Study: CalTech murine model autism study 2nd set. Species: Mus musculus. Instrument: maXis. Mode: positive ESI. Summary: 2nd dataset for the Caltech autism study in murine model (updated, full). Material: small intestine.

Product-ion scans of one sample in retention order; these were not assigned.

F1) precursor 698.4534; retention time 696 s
87.045	7
99.082	1
197.112	2
200.120	5
227.164	2
261.176	2
272.183	2
287.686	2
533.391	2
633.609	2
647.403	2
652.445	2
652.948	2
675.461	3
695.976	30
696.383	1
696.479	24
698.453	100

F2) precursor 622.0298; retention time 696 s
245.938	4
246.921	5
247.934	5
267.949	6
268.927	4
287.950	5
289.941	4
346.040	4
373.986	4
455.987	6
476.003	5
540.000	6
574.372	5
618.418	5
619.372	12
619.711	4
620.368	7
622.029	100

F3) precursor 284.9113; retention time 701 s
84.083	29
148.960	20
152.054	41
152.148	20
205.114	20
210.884	37
222.863	21
228.898	57
233.901	59
234.904	18
242.283	20
243.887	40
261.845	23
261.892	100
262.895	22
263.901	24
279.894	41
281.900	19

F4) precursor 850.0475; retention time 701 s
184.073	67
185.077	24
315.946	17
322.922	16
328.974	16
575.549	16
605.554	19
651.519	16
661.612	26
675.974	19
693.995	16
735.578	16
771.738	15
807.910	19
808.004	100
808.996	26
810.000	29
850.045	34

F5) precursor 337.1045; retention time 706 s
95.085	28
130.171	28
135.973	35
140.056	24
146.977	17
189.007	27
190.900	26
209.018	20
218.874	28
252.112	19
252.890	17
267.258	22
272.834	24
272.878	26
298.313	19
316.138	17
319.285	22
337.107	100

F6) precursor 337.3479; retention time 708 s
95.084	11
97.101	11
107.084	5
111.114	4
114.092	7
127.152	7
162.907	9
184.073	5
192.875	6
205.952	4
256.916	4
263.265	5
308.873	5
319.332	5
333.859	5
334.985	4
335.166	4
337.346	100

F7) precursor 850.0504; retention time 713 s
165.168	8
184.074	42
185.076	12
247.933	9
275.279	8
350.140	11
661.619	16
663.642	10
670.653	10
675.978	23
676.022	11
808.002	100
809.001	16
812.643	8
816.444	9
817.870	9
818.032	8
850.054	34

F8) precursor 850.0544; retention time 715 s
118.093	8
183.067	7
184.075	23
200.865	8
202.896	9
213.029	6
339.938	7
550.839	6
564.984	11
661.600	8
662.636	7
675.980	12
684.638	6
768.073	8
807.999	100
809.018	18
810.007	11
850.050	33

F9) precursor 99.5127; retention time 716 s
88.005	76
97.011	36
97.512	19
99.512	100

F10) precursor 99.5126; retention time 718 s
78.991	18
83.999	22
88.005	100
97.010	55
98.009	38

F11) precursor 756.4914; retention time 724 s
87.044	6
125.001	2
184.073	27
185.079	2
203.128	3
261.170	2
287.190	3
359.213	2
617.590	4
618.584	2
619.605	4
704.472	2
704.975	2
733.485	3
733.990	2
754.022	19
754.520	21
756.495	100

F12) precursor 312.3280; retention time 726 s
168.870	4
169.121	6
184.891	3
185.890	5
233.167	5
237.111	5
270.285	13
271.286	5
308.898	7
310.314	15
312.330	100

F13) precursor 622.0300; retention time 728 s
100.013	3
133.083	3
168.077	3
190.904	4
224.161	3
241.927	3
245.943	3
251.920	3
287.949	6
351.968	3
393.968	5
411.982	3
457.978	5
477.996	9
540.004	7
619.366	20
620.364	8
622.030	100

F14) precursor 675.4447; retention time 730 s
87.045	4
99.078	5
157.125	4
188.072	4
214.118	4
271.227	6
287.682	4
311.230	5
322.222	4
322.731	4
460.696	5
652.457	4
654.925	4
672.899	4
672.975	28
673.282	4
673.476	16
675.448	100

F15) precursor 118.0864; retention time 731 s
76.932	6
118.086	100

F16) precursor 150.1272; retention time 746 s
80.950	7
133.073	6
135.103	8
150.131	100

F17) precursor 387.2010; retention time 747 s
80.948	11
117.977	7
145.949	7
151.150	6
190.904	6
197.152	7
215.086	6
264.254	6
279.140	8
341.200	11
344.132	8
344.774	11
381.829	8
385.169	11
385.253	44
385.298	20
385.392	8
387.203	100

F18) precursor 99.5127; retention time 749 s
74.938	6
88.005	23
97.009	100

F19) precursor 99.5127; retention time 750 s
74.937	13
76.934	9
88.005	27
89.003	9
92.948	8
97.009	100
97.033	9

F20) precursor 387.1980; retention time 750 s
80.943	7
82.945	8
115.960	7
121.098	8
139.115	8
167.039	9
176.958	9
201.019	11
216.104	8
267.133	11
341.185	11
342.197	9
343.989	8
351.834	9
354.763	19
380.834	7
385.263	41
387.201	100

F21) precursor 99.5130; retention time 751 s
80.939	16
88.006	46
96.992	26
97.010	100
97.995	13
98.010	17

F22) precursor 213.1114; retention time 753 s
121.063	17
130.087	10
200.107	12
213.110	100

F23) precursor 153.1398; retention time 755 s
82.024	12
93.031	8
110.074	12
125.091	12
153.141	100

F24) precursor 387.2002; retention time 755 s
153.940	10
164.164	10
169.057	10
190.904	10
220.868	12
224.880	13
238.032	11
243.065	9
286.817	10
329.321	13
330.340	14
351.840	21
381.823	14
383.344	11
385.142	10
385.261	38
385.286	34
387.197	100

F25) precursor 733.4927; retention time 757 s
85.100	4
87.042	5
99.083	6
175.134	5
184.074	38
190.909	5
282.274	4
308.289	4
339.297	5
591.573	10
647.377	4
690.443	4
710.479	6
730.504	5
730.575	7
731.007	12
731.516	16
733.492	100

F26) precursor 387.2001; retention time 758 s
90.972	6
119.983	9
184.885	6
220.864	6
227.982	6
233.901	7
284.815	12
339.352	9
341.192	16
343.193	6
343.759	6
344.065	6
345.791	6
346.361	6
378.886	6
385.259	16
385.298	15
387.197	100

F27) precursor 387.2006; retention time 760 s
80.947	26
86.102	16
108.054	23
115.959	25
135.992	26
177.164	17
182.050	16
184.887	18
305.979	16
332.160	17
337.266	23
339.335	16
341.202	23
341.324	16
358.809	21
361.811	23
385.255	100
385.300	43

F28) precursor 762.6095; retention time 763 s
86.096	1
125.002	5
184.074	100
185.080	10
617.580	2
618.591	2
619.598	6
620.611	2
621.526	2
621.613	3
623.510	6
624.510	2
758.577	1
759.564	11
759.627	6
760.587	15
761.042	2
762.599	19

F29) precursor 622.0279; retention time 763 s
128.952	3
186.125	3
187.128	4
190.901	4
225.192	3
245.934	6
270.921	3
274.847	4
290.102	3
331.949	4
476.001	4
527.355	4
573.355	4
574.370	3
618.424	3
619.368	41
620.370	10
622.027	100

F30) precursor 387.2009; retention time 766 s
80.949	19
82.944	10
83.086	7
161.970	8
190.877	11
223.120	8
272.937	9
280.070	8
290.943	8
322.970	8
338.340	15
342.189	12
349.104	13
368.384	8
379.978	8
385.258	47
385.332	12
387.199	100

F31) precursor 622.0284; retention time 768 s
87.045	5
90.976	4
161.056	4
191.901	4
245.914	5
284.820	4
288.918	4
300.279	4
351.961	4
478.001	5
527.534	4
539.996	4
541.020	5
618.903	4
619.364	38
619.901	4
620.365	12
622.030	100

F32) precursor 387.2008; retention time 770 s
80.947	7
83.077	6
99.116	6
192.943	6
198.019	5
203.032	7
227.015	5
247.899	7
261.008	6
284.812	6
341.198	12
342.824	7
347.769	7
348.090	9
385.186	11
385.257	75
385.326	13
387.201	100

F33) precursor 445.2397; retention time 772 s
80.946	7
131.004	9
172.109	10
188.999	8
213.051	6
238.910	7
240.103	8
242.853	9
294.819	6
337.685	7
339.174	10
343.875	10
399.239	7
403.970	8
423.266	7
443.261	15
443.335	51
445.245	100

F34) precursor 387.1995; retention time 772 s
111.044	8
115.964	10
157.019	8
177.005	8
247.091	11
283.155	8
302.768	8
333.800	12
339.287	12
339.348	8
341.192	13
355.771	9
356.815	10
358.738	9
385.050	10
385.259	83
385.286	40
387.197	100

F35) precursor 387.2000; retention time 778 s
222.844	10
244.849	4
251.913	8
257.967	5
280.269	10
282.066	6
289.077	7
290.870	10
312.819	8
333.828	5
338.341	9
339.345	15
340.329	11
341.196	15
342.770	5
385.204	8
385.255	46
387.196	100

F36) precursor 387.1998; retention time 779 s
80.947	9
116.965	8
127.024	6
163.968	5
170.151	6
179.979	7
218.921	7
231.999	8
276.957	6
300.810	6
337.737	7
342.778	6
363.928	6
365.120	6
384.974	7
385.200	14
385.257	55
387.199	100

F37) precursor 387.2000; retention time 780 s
80.949	8
81.071	5
90.982	6
117.957	7
179.984	9
193.001	8
220.866	5
253.882	6
299.152	6
302.837	8
341.188	9
353.281	7
354.289	5
379.888	5
381.834	8
385.185	8
385.256	46
387.198	100

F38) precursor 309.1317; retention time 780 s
80.948	13
82.947	11
140.906	15
205.863	6
240.955	7
263.011	9
309.131	100

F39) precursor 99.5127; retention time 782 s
87.993	13
88.006	11
92.949	19
97.010	100

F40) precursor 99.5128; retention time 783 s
88.004	39
92.947	14
97.011	100
97.072	11
98.009	26

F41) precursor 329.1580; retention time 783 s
117.960	11
190.901	18
210.882	13
235.895	14
253.905	15
258.802	16
258.883	28
260.881	12
261.899	14
263.892	37
264.906	16
281.902	18
282.897	15
283.903	31
285.917	11
286.302	20
327.341	15
329.160	100

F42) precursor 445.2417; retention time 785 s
80.947	8
82.944	5
167.000	4
217.134	5
233.088	5
269.108	6
277.926	8
284.801	4
293.957	6
311.301	5
315.118	4
329.828	5
332.823	4
396.829	7
399.113	5
443.297	6
443.336	36
445.238	100

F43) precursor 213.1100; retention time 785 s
80.948	7
131.088	7
213.113	100

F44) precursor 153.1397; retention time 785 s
124.090	7
128.925	12
153.139	100

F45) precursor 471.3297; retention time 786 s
80.949	15
138.909	5
190.901	5
193.060	5
208.917	4
284.817	6
302.974	6
328.815	4
334.838	6
354.963	5
386.989	6
401.870	5
428.978	5
429.811	4
467.334	7
468.490	5
469.455	5
471.332	100

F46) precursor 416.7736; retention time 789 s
80.946	100
82.944	29
90.976	11
130.999	9
132.991	18
169.017	11
177.091	8
190.894	16
196.865	10
198.857	11
203.043	10
230.090	10
248.866	13
328.324	15
333.961	10
371.825	12
414.290	12
415.224	26

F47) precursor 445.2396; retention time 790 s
80.948	11
107.968	11
140.982	6
203.026	5
216.917	5
226.961	6
242.836	6
280.831	6
285.817	5
291.301	6
302.946	5
342.775	6
377.984	7
399.231	13
443.226	6
443.292	8
443.341	58
445.238	100

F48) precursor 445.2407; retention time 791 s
87.045	5
148.994	5
190.899	6
210.885	4
236.956	7
278.906	6
296.270	5
303.932	5
343.778	5
353.792	5
377.275	5
392.285	5
403.806	4
419.140	6
442.327	4
443.293	11
443.338	11
445.240	100

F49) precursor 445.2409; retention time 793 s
90.981	6
105.075	5
107.972	11
137.058	5
160.973	5
165.031	6
175.003	6
186.958	5
216.923	6
251.911	5
263.127	6
343.176	6
361.038	7
413.510	10
441.813	6
443.293	16
443.336	33
445.242	100

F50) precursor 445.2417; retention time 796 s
80.946	7
107.974	6
185.030	8
219.177	6
226.952	6
244.849	9
273.168	6
316.234	6
321.949	6
340.753	8
375.855	6
385.176	7
403.780	8
425.281	6
442.359	8
443.262	11
443.328	15
445.238	100

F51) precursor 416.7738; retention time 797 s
80.949	100
82.946	10
101.964	11
135.961	11
169.015	8
177.036	12
190.904	10
191.906	9
192.076	13
208.916	10
248.859	27
288.093	13
309.015	10
346.781	18
347.149	9
399.279	12
405.299	10
415.235	37

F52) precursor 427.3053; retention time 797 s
90.976	25
151.943	8
161.969	6
172.104	7
239.113	7
242.850	6
244.823	6
256.821	7
293.079	7
323.155	6
345.790	6
372.105	8
373.820	7
378.789	11
408.399	9
425.279	14
425.337	8
427.306	100

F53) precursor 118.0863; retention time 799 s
94.946	12
118.088	100

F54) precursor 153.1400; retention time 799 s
96.041	7
97.090	9
125.107	11
153.137	100

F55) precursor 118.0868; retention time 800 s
76.934	8
118.087	100

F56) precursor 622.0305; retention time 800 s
81.031	10
190.903	6
226.949	6
244.167	8
284.825	7
319.212	7
349.031	6
379.365	6
399.255	6
401.129	6
413.979	9
459.285	6
477.994	6
540.015	8
573.351	6
619.365	75
620.366	40
622.031	100

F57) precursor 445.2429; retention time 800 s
80.948	9
90.979	8
118.960	9
140.068	6
184.889	8
216.927	6
227.089	7
274.974	7
283.267	7
303.092	7
338.903	6
370.192	6
391.010	9
399.232	6
410.773	7
443.290	19
443.333	48
445.243	100

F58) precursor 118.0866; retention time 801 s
116.973	24
117.069	2
117.958	14
117.977	6
118.086	100

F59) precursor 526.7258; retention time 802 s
80.955	9
82.947	9
134.102	12
163.112	11
190.857	10
190.901	100
192.903	14
208.928	13
233.176	11
301.009	11
356.845	11
479.197	12
501.230	12
501.842	15
523.592	15
524.329	35
524.583	9
524.809	18

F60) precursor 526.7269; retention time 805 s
145.035	10
188.916	14
190.904	100
191.904	26
198.219	10
206.892	11
300.798	14
303.127	9
341.148	9
358.212	11
377.147	12
417.513	11
462.987	9
510.146	11
524.326	21
524.403	9
524.608	13
524.833	44

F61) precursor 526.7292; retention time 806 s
135.009	11
165.908	10
183.067	13
190.901	100
191.901	11
208.914	25
226.953	9
261.892	10
284.817	10
284.981	10
285.855	10
288.948	10
446.725	11
465.020	15
523.501	10
523.594	19
524.326	64
524.839	27

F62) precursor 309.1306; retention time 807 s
80.948	12
82.945	14
82.956	14
91.052	12
121.061	8
123.055	15
140.066	9
140.906	9
146.995	7
178.968	8
187.109	8
270.283	6
307.043	11
307.077	14
307.222	6
309.133	100

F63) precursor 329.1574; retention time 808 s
80.947	6
90.978	15
91.981	7
132.988	6
167.146	9
197.152	7
230.894	8
261.891	6
262.892	8
263.869	7
263.892	14
265.888	6
279.912	6
281.903	32
283.147	11
286.907	20
304.880	8
329.160	100

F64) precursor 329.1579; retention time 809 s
147.009	9
158.968	15
162.901	10
190.900	10
221.869	8
234.910	10
245.883	9
259.025	7
263.893	48
280.901	15
281.902	36
282.816	12
283.139	10
284.808	13
304.913	13
326.829	7
327.269	11
329.160	100

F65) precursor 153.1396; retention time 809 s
124.085	8
153.140	100

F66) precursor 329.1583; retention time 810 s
90.973	5
116.968	5
190.084	6
196.994	5
205.008	6
234.914	6
235.900	7
243.878	5
245.890	12
253.909	5
262.901	7
263.886	23
265.893	7
281.879	15
286.914	12
304.913	8
327.185	6
329.161	100

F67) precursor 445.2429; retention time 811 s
97.099	5
107.966	12
117.958	6
156.981	6
184.889	8
194.997	8
197.126	6
242.848	9
300.164	7
306.958	8
349.041	5
386.987	7
387.213	6
399.248	15
405.963	5
408.453	7
443.334	28
445.243	100

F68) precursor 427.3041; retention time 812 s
80.946	6
90.976	12
163.039	6
198.861	4
202.162	7
211.100	4
215.054	4
253.092	4
355.774	4
361.313	6
362.873	4
367.338	4
384.704	6
385.758	4
407.168	4
425.221	18
425.288	4
427.305	100

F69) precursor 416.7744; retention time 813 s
80.949	100
82.943	23
86.100	10
90.977	31
107.969	16
167.187	12
190.898	36
208.913	21
221.906	10
222.949	10
223.125	11
248.861	12
336.776	12
352.909	16
361.192	15
414.279	24
414.329	10
415.228	51

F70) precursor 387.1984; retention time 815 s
80.948	23
109.100	4
127.086	5
153.088	4
219.022	4
219.053	4
284.810	4
302.824	4
335.232	6
338.338	6
339.017	4
341.188	14
341.987	4
342.196	4
385.163	6
385.202	4
385.257	29
387.199	100

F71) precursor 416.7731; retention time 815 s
80.948	100
82.945	15
137.061	11
161.926	14
163.082	11
166.911	10
180.862	10
182.860	7
184.891	8
243.167	9
247.100	11
248.866	9
288.090	7
326.821	11
414.297	11
414.328	11
415.118	10
415.223	31

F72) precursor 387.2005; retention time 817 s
80.952	10
158.954	6
204.016	7
205.165	7
216.927	7
249.108	9
303.838	7
320.999	7
326.066	7
341.196	20
342.200	10
343.983	6
361.975	7
368.388	7
383.467	7
385.002	7
385.257	76
387.200	100

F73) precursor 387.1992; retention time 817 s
80.949	7
82.942	9
115.952	7
162.913	5
183.067	7
216.915	5
217.020	6
217.927	5
272.881	8
317.002	6
341.184	17
345.276	6
363.716	5
371.237	5
385.187	14
385.213	11
385.263	53
387.202	100

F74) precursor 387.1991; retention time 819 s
80.947	16
160.962	5
200.000	3
222.865	4
223.888	3
240.994	5
282.826	4
304.985	4
306.175	6
339.344	5
341.168	6
341.193	8
343.201	5
365.820	3
367.154	5
385.259	63
385.334	4
387.199	100
